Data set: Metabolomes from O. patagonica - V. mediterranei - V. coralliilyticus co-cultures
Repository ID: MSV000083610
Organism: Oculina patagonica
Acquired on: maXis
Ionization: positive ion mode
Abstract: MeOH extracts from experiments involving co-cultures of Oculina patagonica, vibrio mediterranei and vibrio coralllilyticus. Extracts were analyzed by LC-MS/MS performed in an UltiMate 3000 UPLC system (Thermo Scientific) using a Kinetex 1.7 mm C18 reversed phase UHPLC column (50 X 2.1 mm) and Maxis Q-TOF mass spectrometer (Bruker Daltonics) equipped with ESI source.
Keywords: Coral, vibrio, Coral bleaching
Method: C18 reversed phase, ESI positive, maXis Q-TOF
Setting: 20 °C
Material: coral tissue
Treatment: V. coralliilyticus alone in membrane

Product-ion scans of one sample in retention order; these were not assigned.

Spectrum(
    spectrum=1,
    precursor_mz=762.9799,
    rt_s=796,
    peaks=[
    (220.958,17),
    (230.892,11),
    (333.789,10),
    (334.919,12),
    (354.912,12),
    (455.995,32),
    (463.000,12),
    (477.981,15),
    (489.891,11),
    (520.003,10),
    (529.917,10),
    (539.999,25),
    (544.232,11),
    (550.936,10),
    (569.922,12),
    (602.028,44),
    (611.711,16),
    (615.954,11),
    (622.029,36),
    (623.037,20),
    (623.093,12),
    (669.975,20),
    (675.979,13),
    (676.009,11),
    (677.964,100),
    (678.977,15),
    (693.980,15),
    (695.903,10),
    (695.984,47),
    (696.095,13),
    (701.942,10),
    (705.978,21),
    (706.013,22),
    (721.954,87),
    (722.952,35),
    (739.962,44)
]
)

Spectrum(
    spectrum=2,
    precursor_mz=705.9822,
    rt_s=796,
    peaks=[
    (143.001,11),
    (191.057,17),
    (220.988,9),
    (340.843,18),
    (345.898,10),
    (530.593,11),
    (561.126,10),
    (561.999,8),
    (581.999,18),
    (586.893,8),
    (602.023,35),
    (604.022,7),
    (619.945,6),
    (621.121,10),
    (622.024,12),
    (642.689,16),
    (644.006,100),
    (644.635,8),
    (645.026,46),
    (646.257,9),
    (647.012,7),
    (659.976,22),
    (666.458,12),
    (677.926,12),
    (677.977,10),
    (685.926,12),
    (689.017,5),
    (703.991,9)
]
)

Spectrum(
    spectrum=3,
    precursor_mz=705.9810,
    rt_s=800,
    peaks=[
    (292.817,15),
    (349.802,10),
    (365.993,8),
    (421.101,13),
    (427.856,8),
    (466.769,8),
    (468.427,19),
    (481.947,10),
    (533.966,11),
    (536.963,8),
    (540.002,8),
    (550.012,9),
    (550.119,5),
    (566.753,6),
    (582.005,14),
    (582.082,12),
    (598.701,8),
    (601.922,9),
    (602.022,34),
    (602.997,11),
    (613.969,13),
    (622.026,29),
    (644.019,100),
    (644.805,5),
    (644.887,6),
    (645.021,8),
    (658.997,8),
    (663.052,6),
    (685.984,13),
    (699.947,12),
    (705.982,44)
]
)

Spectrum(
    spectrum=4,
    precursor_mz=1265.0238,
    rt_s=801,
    peaks=[
    (219.109,5),
    (446.934,5),
    (513.854,7),
    (535.074,12),
    (622.022,17),
    (626.837,14),
    (644.013,100),
    (644.109,4),
    (644.637,10),
    (644.722,7),
    (645.012,15),
    (646.018,8),
    (731.934,7),
    (792.229,7),
    (933.919,8),
    (1119.943,6),
    (1129.248,5),
    (1171.745,11),
    (1178.370,11),
    (1200.723,6)
]
)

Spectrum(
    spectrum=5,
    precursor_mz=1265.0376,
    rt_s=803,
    peaks=[
    (528.199,10),
    (534.645,5),
    (580.048,9),
    (640.833,6),
    (644.016,100),
    (644.921,5),
    (644.995,14),
    (645.031,15),
    (698.998,8),
    (827.260,4),
    (1118.511,5),
    (1147.330,5)
]
)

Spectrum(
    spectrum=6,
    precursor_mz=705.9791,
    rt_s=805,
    peaks=[
    (338.960,10),
    (382.000,13),
    (464.335,14),
    (466.821,8),
    (514.041,12),
    (518.021,10),
    (519.026,7),
    (573.097,10),
    (582.009,26),
    (593.574,5),
    (602.014,100),
    (602.114,16),
    (603.038,18),
    (605.153,7),
    (622.034,37),
    (624.036,10),
    (637.989,12),
    (643.937,8),
    (644.003,96),
    (644.992,14),
    (645.025,13),
    (658.840,15),
    (658.965,8),
    (680.000,10),
    (685.967,25),
    (705.974,73)
]
)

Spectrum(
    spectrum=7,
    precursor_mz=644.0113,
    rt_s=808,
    peaks=[
    (125.983,11),
    (258.911,9),
    (310.992,4),
    (405.061,9),
    (436.005,15),
    (472.797,7),
    (479.012,9),
    (483.707,7),
    (500.001,7),
    (517.998,13),
    (519.979,9),
    (522.007,7),
    (562.009,17),
    (582.015,4),
    (582.049,6),
    (582.989,6),
    (583.979,8),
    (588.911,7),
    (602.006,21),
    (602.043,12),
    (606.682,5),
    (622.024,13),
    (637.963,6),
    (639.980,6),
    (644.018,100)
]
)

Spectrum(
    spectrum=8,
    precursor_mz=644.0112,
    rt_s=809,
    peaks=[
    (164.959,6),
    (167.926,7),
    (212.152,6),
    (371.973,7),
    (387.783,4),
    (466.975,10),
    (482.847,7),
    (486.735,7),
    (486.807,4),
    (583.028,7),
    (601.950,4),
    (602.020,13),
    (602.054,10),
    (603.018,3),
    (639.977,4),
    (644.020,100)
]
)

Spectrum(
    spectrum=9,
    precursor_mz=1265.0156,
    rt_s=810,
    peaks=[
    (175.035,11),
    (469.787,6),
    (616.963,8),
    (622.048,10),
    (643.961,19),
    (644.015,100),
    (645.011,24),
    (714.009,8),
    (1041.410,5),
    (1069.042,5),
    (1070.386,7),
    (1166.096,14),
    (1173.573,5),
    (1227.614,4)
]
)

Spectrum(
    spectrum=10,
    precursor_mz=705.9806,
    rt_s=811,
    peaks=[
    (316.946,8),
    (357.182,5),
    (386.774,7),
    (470.861,7),
    (475.990,7),
    (495.256,7),
    (505.702,9),
    (516.046,5),
    (582.013,15),
    (601.979,6),
    (602.027,22),
    (604.015,11),
    (622.044,9),
    (640.117,12),
    (643.910,5),
    (644.014,100),
    (645.011,11),
    (665.967,10),
    (691.014,7),
    (695.932,10),
    (700.003,7),
    (703.993,7),
    (705.978,34)
]
)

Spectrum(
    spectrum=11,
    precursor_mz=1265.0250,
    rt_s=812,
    peaks=[
    (140.068,10),
    (344.102,9),
    (621.979,7),
    (622.020,7),
    (643.692,10),
    (643.947,26),
    (644.011,100),
    (645.014,22),
    (705.982,7),
    (721.981,7),
    (822.335,8),
    (924.648,6),
    (1014.673,4),
    (1017.473,6),
    (1210.305,10)
]
)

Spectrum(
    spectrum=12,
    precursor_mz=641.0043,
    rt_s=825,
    peaks=[
    (232.901,16),
    (327.729,13),
    (378.880,9),
    (455.978,10),
    (478.177,10),
    (498.723,9),
    (512.208,17),
    (518.004,17),
    (530.812,14),
    (542.015,11),
    (581.956,11),
    (602.025,100),
    (603.020,29),
    (604.021,21),
    (605.237,8),
    (612.663,7),
    (622.028,7),
    (624.740,7)
]
)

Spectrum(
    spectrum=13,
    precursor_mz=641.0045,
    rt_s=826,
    peaks=[
    (292.954,20),
    (310.974,35),
    (332.975,11),
    (355.022,25),
    (383.982,49),
    (413.175,15),
    (415.903,16),
    (455.990,33),
    (498.797,18),
    (514.997,21),
    (558.026,22),
    (574.421,22),
    (601.702,27),
    (602.019,100),
    (602.107,30),
    (602.152,36),
    (603.020,61),
    (604.017,35),
    (604.804,20),
    (618.994,16)
]
)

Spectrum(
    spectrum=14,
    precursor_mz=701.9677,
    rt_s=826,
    peaks=[
    (137.004,17),
    (323.062,8),
    (540.997,9),
    (575.963,16),
    (582.009,7),
    (601.998,10),
    (602.031,12),
    (622.034,21),
    (644.011,100),
    (645.020,12),
    (648.397,9),
    (648.428,8),
    (655.982,9),
    (679.969,10),
    (685.996,9),
    (696.691,14)
]
)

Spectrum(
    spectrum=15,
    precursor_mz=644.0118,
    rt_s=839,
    peaks=[
    (310.876,14),
    (337.950,15),
    (338.853,20),
    (339.211,13),
    (350.911,22),
    (351.966,13),
    (373.987,16),
    (415.065,14),
    (416.122,9),
    (428.165,19),
    (449.991,18),
    (457.030,15),
    (472.464,22),
    (476.963,14),
    (477.985,12),
    (479.001,8),
    (480.761,9),
    (483.727,14),
    (494.969,19),
    (506.738,12),
    (518.002,26),
    (520.014,10),
    (540.013,22),
    (577.951,12),
    (582.008,21),
    (601.865,11),
    (602.020,100),
    (603.018,15),
    (620.984,16),
    (623.960,11),
    (639.959,15),
    (640.983,8),
    (644.008,55)
]
)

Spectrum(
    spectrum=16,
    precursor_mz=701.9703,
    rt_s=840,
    peaks=[
    (210.846,10),
    (337.089,14),
    (464.886,16),
    (526.767,17),
    (540.001,16),
    (543.120,7),
    (582.019,6),
    (595.969,5),
    (602.038,21),
    (641.011,20),
    (644.016,100),
    (645.016,9),
    (646.026,10),
    (659.973,7),
    (660.056,10),
    (677.964,6),
    (692.984,8)
]
)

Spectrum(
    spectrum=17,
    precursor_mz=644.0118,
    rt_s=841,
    peaks=[
    (248.928,7),
    (274.927,13),
    (276.933,10),
    (400.892,7),
    (459.680,10),
    (478.856,7),
    (499.974,9),
    (520.013,17),
    (538.907,5),
    (539.992,20),
    (579.990,9),
    (599.940,8),
    (602.020,27),
    (602.455,7),
    (603.013,9),
    (603.629,11),
    (604.079,12),
    (622.011,9),
    (639.987,11),
    (644.010,100)
]
)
